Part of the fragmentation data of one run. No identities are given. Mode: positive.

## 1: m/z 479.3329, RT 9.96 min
m/z=98.9838, I=30 | m/z=124.9365, I=45 | m/z=167.0679, I=22 | m/z=173.1382, I=37 | m/z=193.0896, I=41 | m/z=203.1040, I=23 | m/z=272.9673, I=30 | m/z=301.1464, I=24 | m/z=308.9575, I=22 | m/z=311.1353, I=100 | m/z=330.0322, I=33 | m/z=425.8081, I=21 | m/z=432.3644, I=27 | m/z=433.3440, I=30 | m/z=435.3572, I=33 | m/z=437.3634, I=40 | m/z=476.4375, I=80 | m/z=477.4120, I=35

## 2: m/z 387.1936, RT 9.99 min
m/z=80.9497, I=18 | m/z=117.0257, I=19 | m/z=150.9350, I=21 | m/z=168.0786, I=33 | m/z=205.1906, I=24 | m/z=216.9279, I=24 | m/z=226.9554, I=24 | m/z=251.0041, I=22 | m/z=283.1546, I=19 | m/z=295.1843, I=19 | m/z=320.0419, I=27 | m/z=321.0732, I=21 | m/z=340.9284, I=21 | m/z=385.1862, I=22 | m/z=385.2121, I=28 | m/z=385.2470, I=100 | m/z=385.2842, I=89 | m/z=385.3503, I=26

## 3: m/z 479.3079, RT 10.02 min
m/z=95.0833, I=33 | m/z=98.9818, I=37 | m/z=124.9385, I=66 | m/z=198.0900, I=29 | m/z=224.2464, I=28 | m/z=255.0662, I=25 | m/z=267.1754, I=27 | m/z=290.9370, I=30 | m/z=303.0631, I=27 | m/z=310.0938, I=30 | m/z=311.1372, I=60 | m/z=419.2377, I=22 | m/z=423.0889, I=25 | m/z=433.1493, I=25 | m/z=435.3307, I=28 | m/z=476.4188, I=100 | m/z=477.2973, I=33 | m/z=477.4265, I=26

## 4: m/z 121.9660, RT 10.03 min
m/z=83.0620, I=3 | m/z=121.9660, I=100

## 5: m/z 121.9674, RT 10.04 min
m/z=83.0580, I=2 | m/z=110.0303, I=3 | m/z=121.9646, I=100

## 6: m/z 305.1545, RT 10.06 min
m/z=80.9488, I=5 | m/z=82.9446, I=6 | m/z=90.9659, I=5 | m/z=91.0551, I=12 | m/z=138.9068, I=4 | m/z=147.0155, I=9 | m/z=190.0237, I=17 | m/z=202.7834, I=6 | m/z=212.2389, I=13 | m/z=213.2460, I=5 | m/z=246.0957, I=8 | m/z=259.0076, I=6 | m/z=263.2155, I=9 | m/z=289.1196, I=6 | m/z=303.1439, I=10 | m/z=303.2400, I=4 | m/z=305.1558, I=100

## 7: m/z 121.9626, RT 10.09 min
m/z=95.0581, I=2 | m/z=103.9511, I=2 | m/z=121.9663, I=100

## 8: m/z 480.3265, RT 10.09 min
m/z=124.9385, I=29 | m/z=161.1362, I=15 | m/z=177.0142, I=17 | m/z=201.1348, I=11 | m/z=227.1654, I=15 | m/z=230.9820, I=19 | m/z=240.1605, I=11 | m/z=247.0919, I=13 | m/z=293.1280, I=18 | m/z=311.1380, I=38 | m/z=324.9030, I=15 | m/z=358.2421, I=15 | m/z=359.2183, I=17 | m/z=412.9902, I=15 | m/z=465.3742, I=14 | m/z=477.2979, I=29 | m/z=478.4619, I=14 | m/z=480.3259, I=100

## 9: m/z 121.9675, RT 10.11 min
m/z=103.9551, I=6 | m/z=115.8375, I=5 | m/z=121.9657, I=100

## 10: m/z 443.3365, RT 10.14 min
m/z=82.9434, I=50 | m/z=90.9740, I=50 | m/z=165.0551, I=40 | m/z=168.0345, I=33 | m/z=170.0292, I=48 | m/z=190.0687, I=48 | m/z=190.1672, I=36 | m/z=204.1289, I=38 | m/z=272.9736, I=60 | m/z=294.9338, I=40 | m/z=328.1156, I=36 | m/z=397.2665, I=38 | m/z=399.2267, I=100 | m/z=401.2400, I=36 | m/z=438.7849, I=38 | m/z=441.2276, I=36 | m/z=441.2893, I=34 | m/z=441.3124, I=34

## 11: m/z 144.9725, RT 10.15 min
m/z=121.9657, I=100 | m/z=122.9684, I=2 | m/z=123.9639, I=4 | m/z=131.9611, I=13

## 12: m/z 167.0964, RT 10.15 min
m/z=108.0440, I=5 | m/z=123.0761, I=7 | m/z=124.0866, I=100 | m/z=125.0893, I=18 | m/z=126.0739, I=9 | m/z=149.0745, I=6 | m/z=150.1305, I=8 | m/z=151.0124, I=8

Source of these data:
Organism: Homo sapiens
Mass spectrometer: maXis
Study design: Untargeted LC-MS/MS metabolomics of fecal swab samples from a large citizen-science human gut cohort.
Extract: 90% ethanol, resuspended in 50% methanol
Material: feces
Clinical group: unhealthy (not otherwise specified)
Data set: AmericanGut3K dataset
Tags: Fecal
